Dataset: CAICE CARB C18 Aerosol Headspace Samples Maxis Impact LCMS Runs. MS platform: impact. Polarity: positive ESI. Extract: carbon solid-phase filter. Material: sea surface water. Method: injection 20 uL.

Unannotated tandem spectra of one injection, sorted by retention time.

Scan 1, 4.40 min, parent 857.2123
219.176 100
220.179 21
622.024 24

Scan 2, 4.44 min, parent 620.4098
125.992 8
289.946 9
309.947 7
331.955 13
349.960 7
351.958 8
393.972 16
413.977 15
415.974 10
416.975 9
455.985 20
457.984 7
475.994 19
477.989 42
478.981 8
540.005 100
541.010 16
558.015 33

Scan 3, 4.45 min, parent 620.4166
329.957 7
331.956 12
333.952 9
351.960 12
373.965 8
393.973 26
395.968 8
413.978 19
415.975 15
455.985 25
457.981 8
475.993 29
477.988 46
478.980 7
540.005 100
541.008 13
558.013 37
559.020 8

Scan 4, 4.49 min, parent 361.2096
145.074 17
159.091 100
160.097 34
161.095 13
177.104 69
178.106 15
195.100 14
225.954 12
227.148 21
283.218 18
285.195 12
299.249 27
301.228 24
313.235 12
325.225 15
327.203 26
343.240 35
359.233 45

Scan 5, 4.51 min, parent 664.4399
103.076 17
147.101 19
233.198 13
264.976 15
268.998 12
284.971 14
292.129 12
341.993 14
356.887 12
369.904 12
377.828 14
417.131 14
471.797 12
473.076 12
476.005 12
540.009 15
622.028 100
623.033 22

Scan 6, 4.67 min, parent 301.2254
113.056 10
131.068 10
132.070 23
133.094 12
149.095 20
159.083 10
177.094 19
185.134 9
194.118 9
215.159 10
229.130 11
237.117 9
248.138 9
257.198 12
271.183 16
281.174 11
285.237 24
301.229 100

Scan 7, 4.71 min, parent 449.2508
87.062 12
119.060 19
130.022 13
131.059 12
132.065 22
145.079 16
149.093 12
161.075 11
162.108 12
175.093 11
271.181 30
299.177 78
300.181 32
313.194 66
331.202 100
332.202 14
433.257 17
449.256 64

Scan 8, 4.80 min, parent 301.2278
109.144 14
119.061 16
121.084 11
126.061 12
132.069 19
159.089 13
162.911 13
175.119 12
175.151 13
177.097 15
197.094 16
216.154 12
225.210 12
259.117 12
272.198 14
281.751 12
285.196 24
301.229 100

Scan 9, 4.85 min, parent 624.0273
477.990 4
540.005 11
622.029 100

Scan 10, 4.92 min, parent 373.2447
84.004 18
119.083 16
131.040 14
132.073 16
200.127 15
231.905 17
243.121 14
287.127 13
287.218 14
313.227 25
314.227 18
325.232 33
341.220 39
355.275 36
357.250 27
358.271 16
371.274 19
373.248 100

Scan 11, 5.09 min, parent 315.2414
107.052 15
132.068 30
133.062 15
145.075 23
161.102 17
177.059 16
189.221 14
227.116 18
232.096 17
233.102 14
251.208 14
257.197 14
271.221 36
274.149 14
297.204 14
297.232 24
299.209 26
315.244 100

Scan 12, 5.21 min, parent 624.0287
477.989 4
540.005 11
622.029 100

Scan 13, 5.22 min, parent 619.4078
191.963 8
289.940 13
331.956 15
333.956 8
351.962 10
353.958 8
393.972 18
413.977 12
415.973 13
433.970 7
455.985 21
456.987 11
475.994 30
477.991 47
496.010 8
540.006 100
541.005 14
558.012 40

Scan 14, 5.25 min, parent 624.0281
477.988 6
540.006 12
622.029 100

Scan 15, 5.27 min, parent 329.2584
105.031 12
132.066 22
145.078 12
149.059 19
167.108 13
184.888 21
187.918 13
227.181 15
233.114 17
285.231 14
285.266 15
286.103 12
299.207 17
309.148 14
309.155 13
311.254 18
313.266 21
329.259 100

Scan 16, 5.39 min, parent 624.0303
477.988 6
540.005 12
622.030 100

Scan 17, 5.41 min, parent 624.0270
477.988 5
540.007 14
622.029 100

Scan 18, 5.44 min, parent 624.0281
477.988 6
540.006 11
622.029 100

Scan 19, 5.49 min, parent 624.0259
477.991 5
540.003 12
622.029 100

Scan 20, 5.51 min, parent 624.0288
477.989 4
540.007 10
558.018 5
622.029 100

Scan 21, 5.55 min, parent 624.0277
477.990 4
540.005 11
558.016 4
622.030 100

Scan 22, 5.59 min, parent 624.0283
477.988 6
540.007 11
558.016 4
622.029 100

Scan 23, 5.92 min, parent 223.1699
56.953 9
60.932 10
75.099 8
102.978 9
121.030 32
122.029 11
131.055 8
131.085 7
147.114 9
149.022 100
150.025 13
151.029 8
161.098 14
167.038 9
195.189 8
198.987 9
208.129 8
209.010 11

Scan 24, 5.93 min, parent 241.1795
91.057 13
93.066 9
98.975 100
105.069 10
109.100 11
111.053 11
116.983 11
117.069 11
119.085 9
149.095 9
158.017 10
159.000 12
163.117 12
177.941 8
183.081 10
197.071 12
211.062 8
227.088 9

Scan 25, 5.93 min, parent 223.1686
76.097 6
121.029 13
121.048 4
123.076 5
145.106 4
148.986 4
149.023 100
150.027 13
151.124 5
171.121 4
177.057 4
178.118 4
208.999 4
221.105 5

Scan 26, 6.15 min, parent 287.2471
91.055 7
132.071 14
133.076 10
133.096 8
134.105 7
135.104 6
145.078 10
159.095 9
167.152 6
175.143 5
189.163 5
201.134 5
204.155 5
215.155 5
219.179 5
239.179 6
258.123 6
287.251 100

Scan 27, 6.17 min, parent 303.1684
95.084 12
99.043 18
105.069 13
119.059 100
123.079 10
133.105 12
159.090 12
161.073 20
161.099 10
165.168 11
179.108 15
200.993 11
243.152 24
271.148 32
272.148 19
283.179 17
286.160 11
301.268 25

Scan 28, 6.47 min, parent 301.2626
75.017 3
91.058 6
106.077 4
109.129 4
111.080 4
126.840 3
132.068 7
145.072 9
155.150 4
161.089 3
165.129 3
177.133 4
208.988 6
212.235 5
217.156 4
225.100 4
249.185 3
301.266 100

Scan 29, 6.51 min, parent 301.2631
107.058 5
109.103 6
131.064 11
132.069 7
143.082 5
145.077 9
146.085 5
147.120 9
165.171 5
189.162 8
191.179 4
207.140 6
208.996 4
212.241 11
223.219 5
241.932 5
253.106 5
301.265 100

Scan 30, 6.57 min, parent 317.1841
119.061 88
120.064 17
135.076 13
135.123 15
145.075 19
147.120 13
161.075 17
173.075 16
210.104 12
239.154 19
240.156 17
242.173 13
249.184 16
257.169 47
267.165 12
285.162 100
286.164 25
315.280 21
